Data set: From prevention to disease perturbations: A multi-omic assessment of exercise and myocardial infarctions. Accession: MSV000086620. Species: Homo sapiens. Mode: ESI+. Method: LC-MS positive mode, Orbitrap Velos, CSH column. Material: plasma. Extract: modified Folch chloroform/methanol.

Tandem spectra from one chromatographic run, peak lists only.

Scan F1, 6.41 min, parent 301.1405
284.187: 12%, 283.220: 100%, 282.260: 7%, 265.313: 22%, 263.114: 5%, 247.213: 8%, 245.186: 10%, 240.169: 9%, 191.154: 9%

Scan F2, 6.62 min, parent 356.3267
320.225: 100%, 310.351: 6%, 300.230: 3%

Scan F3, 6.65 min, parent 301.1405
284.232: 14%, 283.217: 100%, 282.260: 57%, 280.231: 6%, 266.202: 8%, 265.215: 43%, 264.277: 4%, 263.260: 5%, 257.040: 4%, 255.282: 7%, 254.187: 5%, 247.254: 14%, 245.118: 13%, 187.146: 3%, 171.173: 4%

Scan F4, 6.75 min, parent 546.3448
546.345: 31%, 528.332: 8%, 527.332: 3%, 487.260: 4%, 485.205: 7%, 186.077: 17%, 185.077: 29%, 184.073: 100%, 105.110: 12%, 104.107: 38%

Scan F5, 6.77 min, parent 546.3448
529.307: 64%, 528.315: 91%, 527.351: 100%, 526.362: 3%, 486.206: 4%, 485.183: 6%, 186.078: 4%, 185.011: 12%, 184.043: 35%

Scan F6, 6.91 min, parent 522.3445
522.345: 9%, 479.215: 4%, 461.204: 100%, 457.403: 4%, 186.078: 5%, 185.077: 8%, 184.073: 28%, 167.980: 27%, 104.107: 11%

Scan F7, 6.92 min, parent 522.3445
504.370: 61%, 503.395: 54%, 485.401: 3%, 461.206: 100%, 186.076: 3%, 185.076: 7%, 184.089: 20%, 167.985: 3%

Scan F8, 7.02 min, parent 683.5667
625.533: 100%, 624.649: 16%, 623.320: 5%, 607.466: 41%, 589.523: 5%, 386.322: 16%, 369.238: 9%, 355.355: 7%, 354.307: 31%, 328.237: 7%, 316.141: 9%, 312.238: 7%, 310.266: 6%, 296.253: 22%, 294.232: 79%, 293.267: 9%, 292.237: 14%, 286.180: 12%, 280.294: 53%, 279.252: 5%, 277.255: 12%, 276.208: 17%, 269.211: 18%, 263.296: 8%, 256.163: 21%, 242.209: 10%, 230.188: 7%, 228.153: 19%, 212.144: 13%, 211.148: 7%, 210.142: 23%, 198.127: 46%, 193.121: 9%, 175.180: 6%, 172.115: 25%, 170.166: 5%

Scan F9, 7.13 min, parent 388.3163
384.103: 3%, 371.242: 100%, 370.441: 47%, 369.365: 6%, 353.251: 4%, 352.362: 8%, 347.200: 30%, 343.293: 9%, 332.332: 5%, 328.132: 9%, 326.183: 3%, 325.400: 4%, 295.320: 3%, 273.011: 5%, 271.183: 5%, 269.100: 6%, 255.235: 5%, 247.233: 4%, 214.121: 3%, 129.089: 5%

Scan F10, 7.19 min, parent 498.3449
480.324: 79%, 479.340: 88%, 478.333: 4%, 186.011: 19%, 185.044: 38%, 184.040: 100%

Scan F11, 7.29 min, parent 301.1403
301.141: 100%, 245.078: 1%

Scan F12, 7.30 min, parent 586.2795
528.226: 41%, 362.236: 12%, 361.232: 53%, 104.107: 4%, 96.080: 100%

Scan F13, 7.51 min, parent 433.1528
377.036: 100%, 335.136: 41%, 320.986: 32%, 279.076: 31%, 271.183: 7%, 244.963: 12%, 223.026: 10%, 215.119: 11%, 159.055: 3%

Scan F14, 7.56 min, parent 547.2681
529.346: 7%, 528.347: 7%, 488.274: 7%, 487.269: 27%, 486.267: 4%, 437.204: 4%, 293.179: 9%, 185.077: 7%, 184.073: 100%, 146.981: 6%, 105.110: 8%, 104.107: 55%

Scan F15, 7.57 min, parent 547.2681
530.406: 21%, 529.351: 92%, 528.360: 100%, 495.852: 5%, 491.136: 32%, 488.306: 10%, 487.228: 50%, 486.239: 8%, 293.140: 12%, 184.013: 27%

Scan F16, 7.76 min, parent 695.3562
687.474: 4%, 686.789: 46%, 678.519: 4%, 677.437: 29%, 662.948: 12%, 660.332: 18%, 659.314: 100%, 658.170: 10%, 657.394: 24%, 656.710: 16%, 643.981: 15%, 638.506: 7%, 637.475: 42%, 625.263: 6%, 614.513: 7%, 605.354: 8%, 600.865: 5%, 599.937: 4%, 592.082: 8%, 591.266: 5%, 590.568: 4%, 537.352: 6%, 505.249: 7%, 488.392: 7%, 437.308: 3%, 341.391: 13%, 323.199: 4%, 309.273: 6%, 308.037: 6%, 278.083: 4%, 255.213: 5%, 196.082: 6%, 185.113: 6%, 184.171: 15%

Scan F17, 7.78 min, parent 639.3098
639.311: 16%, 583.248: 100%, 582.245: 40%, 527.186: 30%, 526.183: 21%, 525.179: 4%, 395.091: 6%, 394.089: 9%, 393.086: 6%, 338.027: 4%, 337.024: 4%

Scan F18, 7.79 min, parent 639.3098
583.131: 50%, 582.303: 100%, 581.656: 27%, 526.161: 3%

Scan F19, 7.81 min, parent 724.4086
715.503: 6%, 707.562: 15%, 706.590: 27%, 689.308: 3%, 688.166: 3%, 679.822: 4%, 668.675: 4%, 665.602: 9%, 659.356: 14%, 639.349: 6%, 638.376: 100%, 637.350: 17%, 406.145: 4%, 325.198: 9%

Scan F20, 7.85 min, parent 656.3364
639.290: 100%, 638.320: 6%, 600.306: 7%, 534.338: 4%, 506.179: 3%

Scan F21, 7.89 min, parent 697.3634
688.361: 23%, 682.501: 4%, 680.471: 15%, 679.465: 11%, 676.488: 7%, 671.672: 4%, 667.138: 9%, 662.414: 5%, 661.431: 7%, 660.251: 12%, 659.281: 62%, 641.410: 9%, 639.348: 18%, 638.400: 17%, 637.332: 100%, 636.225: 9%, 627.274: 5%, 620.500: 4%, 610.449: 4%, 523.890: 6%, 491.837: 11%, 463.246: 5%, 354.426: 5%, 350.304: 4%, 299.862: 10%, 212.084: 4%, 193.105: 3%, 184.043: 10%

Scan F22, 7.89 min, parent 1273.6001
1068.706: 4%, 958.835: 3%, 888.574: 4%, 666.114: 3%, 637.304: 26%, 624.264: 3%, 581.243: 100%, 556.751: 4%, 525.181: 31%, 471.779: 3%, 469.085: 3%, 466.085: 3%, 442.066: 3%, 422.249: 4%, 393.084: 14%, 337.024: 5%, 251.778: 4%, 203.830: 3%, 130.054: 4%

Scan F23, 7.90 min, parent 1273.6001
637.253: 100%, 581.195: 36%, 525.128: 13%

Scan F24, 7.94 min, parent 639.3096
639.311: 16%, 583.248: 100%, 582.245: 40%, 581.242: 4%, 527.186: 28%, 526.184: 18%, 525.184: 3%, 395.092: 6%, 394.089: 9%, 393.086: 7%, 338.027: 3%, 337.024: 4%

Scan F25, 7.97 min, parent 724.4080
707.592: 31%, 706.465: 77%, 705.454: 6%, 694.328: 8%, 693.359: 4%, 692.438: 3%, 684.314: 4%, 683.406: 4%, 666.496: 25%, 665.476: 44%, 664.567: 9%, 663.349: 15%, 661.419: 5%, 659.357: 15%, 648.346: 4%, 642.589: 5%, 640.403: 4%, 639.472: 13%, 638.392: 100%, 637.257: 22%, 634.492: 7%, 628.681: 5%, 624.416: 4%, 621.273: 13%, 544.331: 9%, 541.417: 4%, 506.368: 5%, 489.491: 3%, 451.826: 5%, 422.225: 5%, 421.260: 4%, 416.939: 5%, 388.231: 24%, 387.161: 13%, 326.322: 8%, 325.307: 24%

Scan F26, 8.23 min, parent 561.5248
543.476: 100%, 307.269: 40%, 168.969: 43%, 135.902: 36%, 104.107: 46%, 101.910: 44%, 95.902: 43%

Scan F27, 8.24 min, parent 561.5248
543.423: 23%, 542.440: 13%, 525.487: 5%, 524.445: 5%, 476.018: 4%, 463.379: 3%, 420.858: 3%, 282.259: 55%, 281.235: 100%, 280.276: 48%, 265.190: 7%, 264.264: 15%, 263.298: 10%, 246.223: 8%, 245.244: 5%

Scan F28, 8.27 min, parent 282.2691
265.181: 6%, 264.241: 100%, 246.229: 46%, 222.219: 3%

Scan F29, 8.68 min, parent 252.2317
235.274: 14%, 234.114: 100%, 224.284: 5%, 193.183: 6%, 189.113: 8%, 188.181: 4%, 184.033: 5%, 169.921: 5%, 153.193: 9%, 149.111: 3%, 147.175: 6%, 140.079: 5%, 138.027: 3%, 97.084: 10%

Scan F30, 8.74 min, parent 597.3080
579.437: 66%, 541.176: 11%, 539.369: 11%, 497.365: 18%, 463.688: 11%, 459.225: 12%, 456.135: 11%, 455.135: 100%, 331.127: 11%, 328.918: 12%, 319.225: 30%, 318.216: 43%, 317.205: 13%, 316.199: 26%, 308.167: 10%, 302.225: 16%, 301.211: 20%, 295.194: 11%, 288.332: 10%, 276.161: 11%, 247.131: 18%, 220.054: 11%, 195.100: 46%, 177.211: 11%, 164.921: 29%, 159.081: 15%, 137.059: 25%, 128.954: 19%, 122.018: 11%, 104.107: 75%

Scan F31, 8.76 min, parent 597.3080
580.410: 7%, 579.472: 100%, 578.497: 36%, 561.512: 14%, 560.602: 11%, 544.427: 3%, 543.451: 6%, 541.230: 5%, 539.328: 12%, 538.494: 12%, 537.538: 8%, 536.640: 7%, 512.332: 4%, 511.333: 6%, 497.469: 7%, 477.973: 3%, 455.159: 20%, 404.405: 6%, 403.429: 12%, 394.441: 3%, 387.369: 4%, 341.326: 6%, 319.270: 6%, 318.125: 4%, 317.281: 6%, 301.284: 4%

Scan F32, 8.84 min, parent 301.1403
301.141: 100%, 245.078: 1%

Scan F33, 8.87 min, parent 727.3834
710.533: 36%, 709.507: 65%, 708.867: 13%, 691.302: 53%, 689.324: 15%, 683.152: 7%, 670.313: 6%, 669.474: 100%, 668.487: 87%, 667.415: 100%, 666.374: 9%, 665.583: 8%, 654.286: 7%, 653.437: 10%, 651.305: 7%, 642.129: 65%, 623.109: 6%, 611.576: 9%, 607.468: 14%, 606.394: 6%, 598.109: 9%, 593.427: 6%, 574.564: 24%, 573.438: 50%, 569.409: 6%, 547.153: 6%, 544.290: 6%, 471.276: 18%, 469.184: 10%, 465.331: 9%, 449.294: 10%, 448.467: 15%, 425.301: 8%, 389.223: 12%, 377.216: 16%, 284.256: 8%

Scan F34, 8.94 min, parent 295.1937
278.305: 20%, 277.273: 100%, 267.231: 3%, 263.225: 73%, 259.219: 6%, 253.210: 8%, 249.187: 5%, 245.298: 20%, 239.188: 4%, 235.202: 4%, 221.248: 7%, 211.221: 5%, 171.146: 5%, 157.179: 4%, 152.869: 3%, 135.123: 4%, 125.053: 4%, 121.099: 4%, 97.126: 3%

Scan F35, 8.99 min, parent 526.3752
508.206: 20%, 507.369: 100%, 185.095: 7%, 184.136: 26%

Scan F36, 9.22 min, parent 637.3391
637.341: 100%, 581.284: 59%, 581.206: 7%, 525.223: 9%, 525.156: 2%, 353.188: 45%, 297.125: 4%, 241.062: 2%, 165.031: 3%

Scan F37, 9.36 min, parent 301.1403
301.141: 100%, 245.078: 1%

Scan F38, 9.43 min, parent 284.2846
266.265: 100%, 248.277: 68%, 227.264: 3%, 213.256: 3%

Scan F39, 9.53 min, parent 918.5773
638.308: 48%, 637.305: 100%, 581.242: 6%, 525.179: 7%, 393.086: 7%, 282.279: 13%, 265.253: 4%, 247.242: 5%

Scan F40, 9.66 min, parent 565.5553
548.417: 13%, 547.408: 14%, 509.244: 4%, 508.344: 5%, 507.194: 7%, 506.254: 3%, 505.219: 5%, 480.239: 6%, 284.231: 50%, 283.226: 100%, 282.228: 61%, 265.218: 3%
